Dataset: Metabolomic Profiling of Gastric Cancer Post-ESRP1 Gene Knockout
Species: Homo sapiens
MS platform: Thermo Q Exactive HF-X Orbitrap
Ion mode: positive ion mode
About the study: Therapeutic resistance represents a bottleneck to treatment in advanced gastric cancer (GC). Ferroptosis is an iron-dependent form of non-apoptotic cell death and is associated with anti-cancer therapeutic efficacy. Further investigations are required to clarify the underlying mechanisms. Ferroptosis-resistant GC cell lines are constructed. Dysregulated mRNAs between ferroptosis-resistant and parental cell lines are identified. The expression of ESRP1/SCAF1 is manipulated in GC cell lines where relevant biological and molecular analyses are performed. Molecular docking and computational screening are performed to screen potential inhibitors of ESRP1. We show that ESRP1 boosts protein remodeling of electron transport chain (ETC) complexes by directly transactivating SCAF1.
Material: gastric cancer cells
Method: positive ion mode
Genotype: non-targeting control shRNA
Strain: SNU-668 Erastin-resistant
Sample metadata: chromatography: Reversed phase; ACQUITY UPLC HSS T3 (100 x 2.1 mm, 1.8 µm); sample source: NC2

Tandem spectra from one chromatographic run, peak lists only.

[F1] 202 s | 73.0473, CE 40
55.0548 22
56.0501 4
61.0107 6
62.0243 38
62.5251 4
71.0296 100
71.5301 14
73.0472 34

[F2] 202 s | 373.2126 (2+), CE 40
60.0452 37
67.7258 9
70.0655 66
72.0816 31
74.0611 15
75.1478 10
84.0449 47
84.0810 21
86.0970 100
102.0551 25
112.0877 16
114.0907 13
130.0491 51
147.0768 41
166.8456 13
185.1029 11
211.1545 14
253.1646 13
267.2946 10
276.1102 10
399.2409 24
645.2476 14
703.8846 13

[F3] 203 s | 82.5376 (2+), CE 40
53.0191 2
55.0548 12
62.0243 59
62.5250 10
63.0229 7
71.0296 100
71.5302 18
72.0283 14
80.0349 3
100.0245 12

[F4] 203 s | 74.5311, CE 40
56.0501 19
57.0341 25
58.0293 8
62.0243 7
62.5249 34
63.0231 30
71.0300 9
71.5302 100
72.0283 91
72.5292 8

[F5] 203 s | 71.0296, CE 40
53.0027 4
55.0548 40
57.0579 14
62.0242 34
62.5251 9
71.0296 100

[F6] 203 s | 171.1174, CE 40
68.9826 31
69.9835 69
70.9801 66
82.0144 7
83.0152 19
84.0117 18
86.9930 49
87.9939 100
88.9904 92
100.0249 6
101.0256 16
102.0221 13
105.0034 35
106.0044 85
107.0009 75
110.0091 6
111.0102 24
112.0062 22
124.0149 6
124.1055 18
125.0123 6
125.1122 97
126.1150 9
128.0191 14
129.0204 58
130.0169 55
148.0513 24
149.0474 18

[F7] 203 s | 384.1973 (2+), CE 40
57.4170 8
70.0656 33
72.0814 13
84.0812 8
86.0967 31
112.0865 10
196.0996 12
223.1241 16
230.6203 9
231.6349 25
232.1380 9
250.1622 8
270.1295 9
286.6573 10
303.0503 10
316.1602 10
338.6713 11
339.1681 7
340.2628 14
347.1819 66
347.6797 27
348.1736 12
353.1806 25
354.1782 8
362.1845 100
362.6858 50
363.1861 25
384.1978 34

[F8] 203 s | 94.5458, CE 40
62.0243 48
63.0229 8
71.0295 100
72.0282 18
80.0348 3
82.0142 9

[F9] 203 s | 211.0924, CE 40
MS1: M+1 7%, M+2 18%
68.9823 57
70.0654 22
76.0134 14
82.0134 16
85.0174 14
86.9932 61
100.0243 18
105.0035 29
110.0084 36
128.0192 100
147.0499 54
182.9558 21

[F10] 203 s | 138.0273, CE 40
69.0341 100
94.0753 28
95.0436 33
110.0360 34
111.0387 67
115.0117 68
120.0378 64

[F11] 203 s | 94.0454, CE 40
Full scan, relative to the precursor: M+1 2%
62.0243 45
63.0230 5
71.0295 100
72.0282 14
80.0348 4
82.0141 7

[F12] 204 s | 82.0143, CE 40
55.0547 8
62.0243 59
71.0295 100
80.0348 3
82.0141 14

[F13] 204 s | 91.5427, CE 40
56.9652 9
62.0239 7
65.0391 36
66.0223 8
71.0295 21
72.9372 11
73.0473 100
74.0467 7
80.0352 5
82.0143 31
83.0145 8

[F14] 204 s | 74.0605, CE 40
56.0501 4
57.0341 4
62.0242 33
62.5251 6
63.0231 5
71.0295 92
71.5301 18
72.0283 14
74.0604 100

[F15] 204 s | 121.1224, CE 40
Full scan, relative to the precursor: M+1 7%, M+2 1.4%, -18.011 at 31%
65.0392 38
79.0551 38
91.0551 45
93.0709 50
98.0223 57
104.0580 100
105.0704 54
107.0732 43

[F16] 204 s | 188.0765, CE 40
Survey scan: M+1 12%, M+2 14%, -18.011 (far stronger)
68.9825 54
82.0138 2
86.9930 100
105.0034 76
110.0093 5
118.0649 9
123.0131 5
128.0189 12
129.0400 4
144.0800 4
146.0314 3
146.0594 16
147.0500 38
165.0620 7
170.0641 3

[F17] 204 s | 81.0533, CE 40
53.0027 6
53.0392 21
54.0424 3
56.9654 15
62.0243 4
65.0389 4
66.0467 2
71.0295 13
79.0546 90
81.0531 100

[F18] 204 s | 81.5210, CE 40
62.0243 54
71.0295 100
79.0545 8

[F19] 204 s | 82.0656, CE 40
55.0548 9
62.0243 51
71.0295 100
80.0347 4

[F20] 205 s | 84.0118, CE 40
53.0029 3
56.0500 5
56.0580 4
63.0230 38
72.0283 100
81.0336 4
84.0118 9

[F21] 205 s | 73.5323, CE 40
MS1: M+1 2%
55.0548 16
56.0501 4
61.0109 6
62.0243 38
62.5246 6
63.0232 3
71.0295 100
71.5302 19
72.0283 10

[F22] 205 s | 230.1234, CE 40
68.9824 73
86.9929 100
105.0031 85
110.0091 37
128.0197 63
147.0502 93
190.0738 29
190.9889 38
208.0795 33

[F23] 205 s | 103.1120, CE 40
58.0659 5
60.0815 5
61.0846 3
62.0244 32
71.0296 100
77.0395 3
80.0353 5
82.0141 30
84.9602 4
95.0497 6
99.9909 2
100.0244 32
101.0254 4

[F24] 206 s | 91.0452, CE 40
56.9653 39
62.0244 9
65.0391 52
66.0224 4
66.0418 4
70.8906 3
70.9985 4
71.0295 22
72.0283 3
72.9375 6
73.0472 100
74.0470 4
79.0181 4
80.0362 5
82.0141 29
83.0146 5
84.0111 4

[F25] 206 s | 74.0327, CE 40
56.0501 3
57.0340 4
62.0243 40
62.5250 7
63.0231 5
71.0296 100
71.5303 19
72.0284 14

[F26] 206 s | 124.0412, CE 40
69.0345 14
82.0146 13
83.0155 39
84.0119 49
96.0447 14
97.0958 14
100.0252 20
101.0106 13
101.0258 52
102.0220 66
105.0669 15
106.0736 60
107.0797 36
112.0403 15
120.0327 12
124.0394 100

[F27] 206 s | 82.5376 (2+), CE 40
55.0548 12
62.0243 49
62.5250 9
63.0229 5
71.0296 100
71.5302 18
72.0282 14
80.0347 3
82.5376 2
100.0246 12
101.0254 2

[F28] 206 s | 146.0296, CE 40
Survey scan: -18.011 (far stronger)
68.9828 90
80.0916 40
86.9933 100
91.0535 39
105.0033 96
105.0694 28
118.0652 49

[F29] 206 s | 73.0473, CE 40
55.0547 17
56.0501 3
61.0108 7
62.0242 40
62.5250 3
71.0295 100
71.5302 10
73.0472 28

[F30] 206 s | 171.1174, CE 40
68.9826 27
69.9834 64
70.9801 62
82.0145 6
83.0150 19
84.0117 17
86.9932 44
87.9939 100
88.9905 92
100.0248 7
101.0253 17
102.0222 14
105.0034 32
106.0044 75
107.0009 74
110.0094 5
111.0101 23
112.0061 19
124.1061 15
125.0109 5
125.1121 96
126.1156 7
128.0191 13
129.0204 52
130.0168 50
148.0519 20
149.0478 16
171.1157 5

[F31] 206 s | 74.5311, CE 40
56.0499 23
57.0339 22
58.0294 12
62.0243 7
62.5250 48
62.7183 7
63.0226 31
71.0295 14
71.5302 100
72.0282 87

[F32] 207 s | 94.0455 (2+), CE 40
62.0243 47
62.5250 8
63.0229 6
71.0296 100
71.5302 18
72.0283 14
80.0349 3
82.0142 8
82.5376 2
100.0246 8

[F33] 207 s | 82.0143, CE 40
55.0548 9
62.0243 57
71.0296 100
80.0347 3
82.0142 16

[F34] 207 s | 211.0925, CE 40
68.9826 64
76.0383 15
82.0137 23
86.9936 92
100.0245 19
105.0026 28
105.0323 13
109.9932 13
110.0086 38
128.0190 100
129.0197 16
147.0494 57
192.9406 17

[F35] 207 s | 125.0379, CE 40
84.0115 15
84.9600 100
97.0944 9
102.0214 29
106.0724 19
107.0789 26
108.0441 11
108.0851 8
120.0330 6

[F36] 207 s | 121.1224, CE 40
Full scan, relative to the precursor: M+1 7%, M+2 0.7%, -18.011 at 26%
65.0388 52
79.0555 30
91.0544 42
93.0337 41
93.0706 63
98.0222 41
103.0547 26
104.0578 100
105.0699 46
107.0734 47
111.0440 27

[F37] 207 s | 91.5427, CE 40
56.9653 9
62.0241 8
65.0392 46
66.0225 6
66.0422 5
67.9564 4
71.0296 25
72.9380 8
73.0473 100
80.0372 7
82.0143 33

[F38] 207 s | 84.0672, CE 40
53.0029 3
56.0501 3
56.0582 3
63.0231 42
72.0283 100
81.0335 3

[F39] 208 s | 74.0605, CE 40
56.0500 4
57.0341 4
62.0243 38
62.5250 7
63.0229 4
71.0295 100
71.5303 15
72.0282 15
74.0604 91

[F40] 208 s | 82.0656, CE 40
55.0548 9
62.0243 48
71.0295 100
80.0348 3

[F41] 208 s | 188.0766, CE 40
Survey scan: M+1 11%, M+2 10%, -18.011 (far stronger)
68.9826 55
86.9930 100
105.0035 74
110.0088 5
118.0654 7
123.0134 5
128.0192 11
129.0211 2
129.0413 3
144.0818 3
146.0322 3
146.0605 14
147.0499 38
165.0618 7
170.0642 3

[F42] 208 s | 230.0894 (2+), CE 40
58.0653 21
68.9827 31
70.0651 25
83.2393 21
86.9932 87
91.0544 30
105.0036 65
112.9900 18
118.6392 21
128.0191 33
130.0505 21
147.0496 100
154.0626 26
170.0663 25
172.5565 19
181.5616 22
186.0679 17
186.5695 21
187.5824 47
196.5693 51
209.5757 21
218.5821 25
235.2870 18
263.7470 21
288.0864 22

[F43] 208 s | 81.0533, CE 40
53.0029 6
53.0392 20
54.0424 3
55.0552 2
56.9652 15
62.0246 4
65.0394 3
66.0469 3
71.0297 11
79.0546 74
81.0533 100

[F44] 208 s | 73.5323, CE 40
55.0548 18
56.0500 4
61.0110 5
62.0243 40
62.5248 5
63.0232 4
71.0295 100
71.5303 18
72.0281 12

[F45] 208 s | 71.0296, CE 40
53.0025 3
55.0548 40
57.0577 10
62.0243 34
62.5246 5
63.0230 6
71.0296 100

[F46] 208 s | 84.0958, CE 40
53.0027 3
55.0548 2
56.0501 5
56.0582 4
63.0230 40
71.0296 3
72.0283 100
81.0332 4

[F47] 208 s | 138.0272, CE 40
56.9824 30
69.0343 100
83.0497 36
97.0652 38
103.0544 34
111.0393 41
115.0113 74
120.0380 57

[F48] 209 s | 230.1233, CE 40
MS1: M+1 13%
68.9825 59
86.9930 100
105.0036 52
110.0099 24
123.0367 21
128.0193 59
147.0504 95

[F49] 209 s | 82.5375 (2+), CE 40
55.0547 11
62.0243 53
62.5249 9
63.0229 6
71.0295 100
71.5301 19
72.0282 13
80.0348 3
82.5375 2
100.0244 12

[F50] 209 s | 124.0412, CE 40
82.0136 18
83.0148 42
84.0115 47
98.1021 17
101.0248 71
102.0222 67
105.0668 30
106.0727 58
107.0793 42
124.0390 100

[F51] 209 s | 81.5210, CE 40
62.0243 52
71.0295 100
79.0546 7
